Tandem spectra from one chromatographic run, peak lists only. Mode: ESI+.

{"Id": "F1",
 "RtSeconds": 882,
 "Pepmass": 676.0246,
 "Mz": [196.084,218.023,231.997,235.990,284.920,335.981,336.932,350.038,351.077,354.034,388.989,389.986,390.969,393.113,418.983,420.040,449.080,450.105,463.084,464.071,541.226,542.290,549.172,550.193,563.211,564.194,640.772,645.405,654.772,655.375,655.852,656.372,657.338,658.324],
 "rel": [5,10,8,6,8,96,13,55,5,8,50,10,5,6,32,4,21,11,32,5,57,18,49,18,100,20,5,6,4,7,6,18,11,5]}

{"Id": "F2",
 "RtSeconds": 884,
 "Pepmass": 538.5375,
 "Mz": [168.936,195.986,196.973,197.948,200.947,202.927,214.937,215.933,224.977,240.907,241.935,242.929,243.940,244.961,269.008,296.192,297.240,301.929,325.120,368.176,384.094,392.255,393.292,448.299,474.295,476.328,491.125,493.110,506.351,518.356,519.218,520.347,521.123,521.313,522.318,536.362],
 "rel": [8,7,13,8,6,7,82,6,7,9,100,93,19,11,6,46,17,6,7,7,6,35,17,16,11,11,10,6,7,23,17,13,12,10,6,6]}

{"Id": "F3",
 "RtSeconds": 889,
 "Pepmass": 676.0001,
 "Mz": [218.027,232.033,336.016,336.990,350.008,351.028,353.978,368.021,449.046,463.093,464.123,549.221,550.163,563.195,564.209,655.365,656.319,657.352],
 "rel": [16,9,100,14,48,7,9,7,13,24,9,40,4,78,13,6,17,6]}

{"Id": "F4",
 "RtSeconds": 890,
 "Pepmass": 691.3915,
 "Mz": [217.961,232.000,250.001,336.011,337.038,350.049,351.014,351.994,354.008,368.040,463.107,464.108,477.145,563.212,564.207,577.212,578.280],
 "rel": [6,13,5,39,11,99,14,4,6,10,26,6,16,100,18,55,18]}

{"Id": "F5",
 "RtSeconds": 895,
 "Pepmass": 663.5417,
 "Mz": [336.069,495.170,496.170,549.310,551.261,552.218,607.344,608.294],
 "rel": [5,40,20,7,100,31,88,23]}

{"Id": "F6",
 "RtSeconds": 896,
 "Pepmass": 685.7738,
 "Mz": [228.012,359.053,429.054,497.178,614.209,640.247,641.306,647.261,653.277,654.336,666.350,668.344,669.343,675.898,679.303,680.344],
 "rel": [5,6,4,4,5,26,13,7,12,7,7,100,37,6,6,5]}

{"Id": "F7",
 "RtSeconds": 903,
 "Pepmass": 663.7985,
 "Mz": [495.146,496.151,551.244,552.233,607.317,608.320],
 "rel": [30,20,97,32,100,28]}

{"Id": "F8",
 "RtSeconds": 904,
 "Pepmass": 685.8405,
 "Mz": [340.116,472.959,599.244,640.378,641.366,668.116,668.402,669.341,669.468],
 "rel": [10,7,10,15,23,42,100,62,21]}

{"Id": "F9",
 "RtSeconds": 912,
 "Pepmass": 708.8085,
 "Mz": [551.254,552.250,607.344,608.357,663.408,664.373],
 "rel": [7,6,47,23,100,35]}

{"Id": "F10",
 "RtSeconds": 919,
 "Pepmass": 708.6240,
 "Mz": [551.346,552.304,607.370,608.354,663.413,664.330],
 "rel": [6,6,45,22,100,27]}

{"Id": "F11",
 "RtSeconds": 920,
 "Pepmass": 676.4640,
 "Mz": [218.009,232.066,236.005,336.029,337.079,350.033,350.997,354.019,368.089,449.070,463.087,464.120,541.300,549.177,550.298,563.209,564.264,565.268,656.397,657.399],
 "rel": [15,9,4,100,14,61,15,10,6,13,20,7,5,46,6,98,25,5,11,5]}

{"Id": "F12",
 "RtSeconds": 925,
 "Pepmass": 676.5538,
 "Mz": [217.991,232.009,250.005,336.033,337.015,338.197,350.034,351.044,353.997,449.093,463.142,464.095,549.189,550.183,563.245,564.249,656.393,657.404],
 "rel": [17,9,4,100,20,5,57,13,11,15,26,6,46,6,85,20,5,6]}

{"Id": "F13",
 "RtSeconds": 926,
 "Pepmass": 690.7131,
 "Mz": [218.050,232.048,336.032,337.089,350.037,351.035,354.026,356.855,368.064,463.073,464.203,477.110,503.200,555.291,563.231,564.239,577.235,578.292,670.486,671.406],
 "rel": [8,19,56,9,99,28,5,6,10,26,5,12,6,6,100,27,63,16,4,12]}

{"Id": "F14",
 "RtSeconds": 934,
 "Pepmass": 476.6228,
 "Mz": [164.978,179.990,189.000,282.100,294.148,296.177,441.207,442.256,458.244,459.250],
 "rel": [6,10,5,6,10,5,30,12,100,45]}

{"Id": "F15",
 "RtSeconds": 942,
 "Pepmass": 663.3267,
 "Mz": [218.019,336.024,337.009,354.071,449.090,495.133,496.110,549.209,550.221,551.238,552.195,607.309,608.377],
 "rel": [11,76,13,11,28,25,9,100,21,73,16,59,8]}

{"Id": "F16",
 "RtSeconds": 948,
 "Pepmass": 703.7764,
 "Mz": [209.948,231.978,250.164,250.991,284.899,310.022,327.928,350.005,350.989,354.903,368.012,388.963,389.989,418.934,445.105,459.022,473.229,477.999,503.117,505.210,529.181,577.208,578.320,597.086,642.589,656.321,657.303,665.491,672.522,684.424,685.088,685.438,686.472,691.803,693.398,701.380],
 "rel": [8,22,9,5,7,5,7,100,18,8,34,6,7,8,10,6,6,6,27,7,7,86,32,7,7,16,6,8,6,9,6,9,9,6,5,32]}

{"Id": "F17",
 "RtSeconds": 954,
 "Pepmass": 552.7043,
 "Mz": [185.968,187.024,189.023,195.828,197.008,212.031,212.955,213.996,214.995,216.971,228.934,230.985,240.880,241.909,243.839,246.974,251.016,254.998,255.934,256.945,257.916,259.036,296.230,297.923,312.012,368.009,452.015,466.228,480.219,481.121,492.202,508.204,522.182,534.298,535.275,536.317],
 "rel": [14,4,4,4,7,5,12,6,5,8,71,7,10,11,4,9,7,8,80,100,18,5,8,8,7,7,8,5,14,8,7,4,4,6,11,6]}

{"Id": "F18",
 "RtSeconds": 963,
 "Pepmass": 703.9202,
 "Mz": [257.022,262.956,264.025,285.148,308.929,350.048,418.993,419.952,423.129,447.178,569.306,570.328,571.302,603.242,684.508,685.402,686.401],
 "rel": [4,23,6,5,6,29,54,18,5,5,100,33,7,6,37,13,5]}

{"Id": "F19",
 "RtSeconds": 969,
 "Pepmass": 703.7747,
 "Mz": [232.004,249.969,262.978,305.022,350.050,351.040,352.178,357.959,367.885,418.962,419.980,421.011,445.091,477.140,562.369,569.278,570.313,577.217,578.221,591.328,627.209,630.568,632.374,655.293,656.365,658.247,683.377,684.026,684.222,684.468,685.281,685.742,697.805,699.399,701.501],
 "rel": [7,5,26,5,57,19,6,4,5,64,10,8,5,4,7,100,27,46,9,12,4,6,8,20,17,5,75,5,6,22,5,5,5,7,10]}

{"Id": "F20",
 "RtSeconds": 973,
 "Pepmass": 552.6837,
 "Mz": [185.984,205.009,211.873,212.951,213.948,214.963,215.994,216.967,224.989,228.989,230.022,240.924,241.909,246.997,254.978,256.000,256.939,257.960,258.989,297.966,311.957,410.031,480.209,481.247,493.218,494.306,535.249,536.276],
 "rel": [16,8,5,16,13,6,5,10,4,98,20,10,10,8,5,89,100,28,6,7,8,6,11,5,6,12,9,5]}

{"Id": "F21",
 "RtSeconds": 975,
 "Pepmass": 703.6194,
 "Mz": [232.058,245.147,249.022,249.919,265.084,284.900,350.057,351.003,354.855,368.017,387.117,393.928,395.992,418.978,428.888,458.522,476.161,477.135,478.071,493.245,503.190,504.090,530.296,569.276,570.209,577.258,578.204,655.292,656.296,665.508,683.541,684.265,684.460,685.408,686.570,701.450],
 "rel": [16,8,7,8,7,7,100,21,9,7,11,9,6,37,13,6,15,29,10,6,22,17,9,59,14,58,20,8,16,9,7,24,12,8,13,18]}

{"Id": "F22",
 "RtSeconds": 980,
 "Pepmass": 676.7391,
 "Mz": [218.025,231.991,336.008,337.005,350.019,351.042,354.032,368.068,392.088,449.121,450.098,463.094,464.106,549.197,550.188,563.248,564.214,565.211,657.323],
 "rel": [13,7,100,19,43,8,13,9,8,11,6,24,7,40,14,91,21,6,4]}

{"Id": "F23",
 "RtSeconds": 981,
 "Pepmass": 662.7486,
 "Mz": [218.064,236.025,336.040,337.031,354.042,449.064,450.082,495.157,549.221,550.249,551.200,607.330],
 "rel": [11,4,98,24,13,41,7,20,100,20,25,27]}

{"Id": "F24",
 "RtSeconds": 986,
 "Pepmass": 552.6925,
 "Mz": [185.997,189.020,201.063,205.034,211.998,212.988,213.919,215.029,215.955,217.010,228.964,229.998,230.977,240.947,241.947,246.967,254.946,255.968,256.942,257.964,258.953,294.099,297.991,438.103,480.249,494.217,510.231,522.145,534.228,535.282,536.362],
 "rel": [17,4,4,11,6,17,8,9,7,8,95,12,9,18,11,12,5,100,91,23,7,4,6,5,12,7,5,7,7,15,12]}

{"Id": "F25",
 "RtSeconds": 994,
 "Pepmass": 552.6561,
 "Mz": [177.027,185.987,186.933,189.070,189.984,196.945,200.945,204.987,209.942,211.934,213.009,214.009,216.904,228.965,229.938,230.966,239.911,240.993,241.997,247.015,255.968,256.946,257.975,273.941,294.112,297.916,311.968,368.023,480.129,481.187,494.202,508.283,534.416,535.258,536.206,537.348],
 "rel": [6,25,9,5,8,9,4,7,5,4,15,11,16,96,14,8,6,21,14,16,100,100,23,9,7,4,7,5,7,5,11,6,6,16,5,5]}

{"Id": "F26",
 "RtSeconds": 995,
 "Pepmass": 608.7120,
 "Mz": [239.960,268.753,279.866,283.119,284.866,296.274,297.303,312.065,325.147,338.866,349.209,352.084,354.822,407.203,419.022,430.335,434.022,437.068,438.928,476.147,495.241,506.210,507.115,527.369,551.336,560.804,561.306,562.340,574.521,577.522,580.219,589.467,590.577,591.215,592.478,606.174],
 "rel": [12,45,14,22,22,10,23,15,22,10,29,27,100,28,20,14,10,23,16,16,15,25,27,34,44,12,10,35,11,23,34,14,38,28,23,43]}

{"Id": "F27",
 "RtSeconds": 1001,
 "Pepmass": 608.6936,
 "Mz": [284.781,296.254,309.153,338.241,354.801,359.209,392.273,428.147,436.199,437.053,439.084,450.990,477.103,495.244,496.098,498.137,535.191,536.268,542.616,551.217,552.235,561.291,564.180,566.258,574.361,577.397,580.368,588.653,589.203,589.399,589.996,590.431,590.577,591.122,591.481,606.455],
 "rel": [14,18,26,19,52,17,14,16,14,14,13,14,14,37,16,35,17,14,13,44,14,26,30,13,21,24,13,16,19,21,12,70,29,13,45,100]}

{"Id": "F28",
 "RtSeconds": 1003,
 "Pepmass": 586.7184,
 "Mz": [371.035,474.187,475.169,530.262,531.237,566.331],
 "rel": [11,75,35,100,30,5]}

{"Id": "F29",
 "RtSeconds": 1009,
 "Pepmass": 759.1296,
 "Mz": [266.892,267.841,268.850,270.832,282.907,284.914,298.825,299.942,300.812,301.120,301.785,302.188,303.139,324.085,324.823,325.108,354.889,355.881,358.747,374.744,375.375,377.077,393.740,414.870,415.873,428.164,428.886,429.866,430.826,502.285,502.872,503.712,503.952,689.495],
 "rel": [30,4,22,9,18,8,39,22,20,7,12,7,5,23,5,7,32,9,8,5,7,4,4,43,12,5,100,32,11,9,88,14,7,9]}

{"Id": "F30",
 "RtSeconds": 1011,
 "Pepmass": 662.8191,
 "Mz": [218.000,336.004,336.994,354.027,449.060,450.053,495.116,549.233,550.232,551.195,607.297,645.423],
 "rel": [16,100,22,9,31,7,16,99,26,35,26,5]}

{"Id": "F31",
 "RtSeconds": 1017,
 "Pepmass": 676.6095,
 "Mz": [218.024,232.034,281.094,283.192,336.027,337.027,350.029,351.054,354.045,368.051,449.096,463.077,464.116,465.028,549.173,550.193,563.209,564.198,565.166],
 "rel": [10,15,4,5,100,21,62,7,9,6,16,36,7,4,36,9,92,21,7]}

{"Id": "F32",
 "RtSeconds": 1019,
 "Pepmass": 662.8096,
 "Mz": [218.026,219.076,235.994,336.040,337.002,354.014,449.089,450.094,495.166,549.195,550.195,551.203,607.295],
 "rel": [15,4,5,88,20,10,33,10,26,100,26,44,42]}

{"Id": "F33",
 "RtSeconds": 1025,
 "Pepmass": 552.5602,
 "Mz": [186.023,197.005,205.002,210.986,211.990,213.011,213.905,216.995,224.993,228.958,230.000,231.000,240.982,241.914,246.965,254.930,255.980,256.955,257.937,258.994,269.957,296.243,297.939,312.023,392.209,394.148,438.115,480.157,494.231,522.230,532.458,533.386,534.366,535.297,536.174,536.418],
 "rel": [16,5,7,5,4,12,6,11,7,100,13,10,14,11,10,8,79,84,20,7,5,8,10,7,8,5,11,4,12,7,9,4,13,11,6,5]}

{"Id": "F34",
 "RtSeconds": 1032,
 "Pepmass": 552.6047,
 "Mz": [185.955,197.055,204.944,211.929,213.003,214.999,217.014,228.936,229.904,230.985,240.886,241.972,243.001,247.094,255.946,256.945,257.936,259.053,283.989,294.227,296.109,297.993,314.181,382.279,396.012,424.070,438.078,493.208,494.299,495.174,506.364,522.285,532.406,534.210,534.493,535.325],
 "rel": [14,5,6,6,11,6,13,100,16,7,18,13,7,7,72,92,15,5,10,6,5,5,5,8,7,6,14,5,5,6,7,7,14,12,9,20]}

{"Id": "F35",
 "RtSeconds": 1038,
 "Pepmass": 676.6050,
 "Mz": [218.014,232.037,281.192,336.005,336.992,350.025,351.026,352.218,354.024,367.961,449.030,463.121,464.082,549.192,550.198,563.215,564.214,565.193,643.522,657.323,659.716],
 "rel": [15,12,8,100,19,37,11,4,10,5,9,29,7,43,9,79,19,5,4,4,6]}

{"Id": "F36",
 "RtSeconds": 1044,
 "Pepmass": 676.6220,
 "Mz": [217.991,232.062,336.027,337.079,338.037,338.981,350.012,350.985,353.077,354.016,449.044,463.126,549.225,550.215,563.212,564.185,565.255,632.403,657.423,658.447],
 "rel": [11,7,100,12,6,5,50,8,4,17,12,26,39,15,95,23,8,4,6,8]}

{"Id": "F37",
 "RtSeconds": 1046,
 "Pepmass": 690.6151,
 "Mz": [218.035,232.029,236.017,331.987,336.024,337.112,350.031,351.025,365.967,367.988,373.905,375.087,391.239,400.882,409.075,432.927,463.102,464.242,476.985,493.178,503.255,549.362,563.228,564.218,577.245,578.281,579.202,590.381,593.520,642.293,643.437,666.522,670.542,671.268,672.410,673.408],
 "rel": [13,16,7,6,32,9,100,12,7,14,7,8,7,5,10,8,42,8,9,8,7,11,79,18,82,11,8,7,6,7,10,6,16,15,10,7]}

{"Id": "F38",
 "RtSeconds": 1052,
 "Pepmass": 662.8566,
 "Mz": [217.988,336.031,337.008,354.048,449.074,450.148,495.131,549.214,550.254,551.223,587.089,607.299,645.105],
 "rel": [11,73,15,7,22,6,51,81,27,100,5,66,6]}

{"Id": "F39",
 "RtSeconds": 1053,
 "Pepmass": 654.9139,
 "Mz": [195.981,208.035,210.046,211.019,213.975,228.009,277.866,313.958,357.990,359.971,427.053,427.835,441.009,441.215,451.147,469.022,476.203,482.490,487.115,502.202,526.431,527.028,527.816,528.241,540.864,541.210,542.139,578.272,583.522,608.518,626.126,634.228,635.306,639.555,651.242,653.216],
 "rel": [58,12,100,20,39,12,11,12,10,13,13,8,20,8,8,11,13,12,10,9,11,19,8,10,26,39,15,9,9,9,11,14,24,9,11,9]}

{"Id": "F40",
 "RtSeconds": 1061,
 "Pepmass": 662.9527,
 "Mz": [336.007,337.003,354.012,449.064,495.138,549.208,550.187,551.200,552.217,607.297],
 "rel": [47,9,6,22,49,49,13,100,8,54]}

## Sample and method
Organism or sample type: Fungi
MS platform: amaZon X
Preparation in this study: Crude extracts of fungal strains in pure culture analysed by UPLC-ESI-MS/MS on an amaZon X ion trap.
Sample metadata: material: crude extract of pure fungal culture; method: UPLC-ESI-MS/MS, amaZon X; setting: root endosphere isolate
Title: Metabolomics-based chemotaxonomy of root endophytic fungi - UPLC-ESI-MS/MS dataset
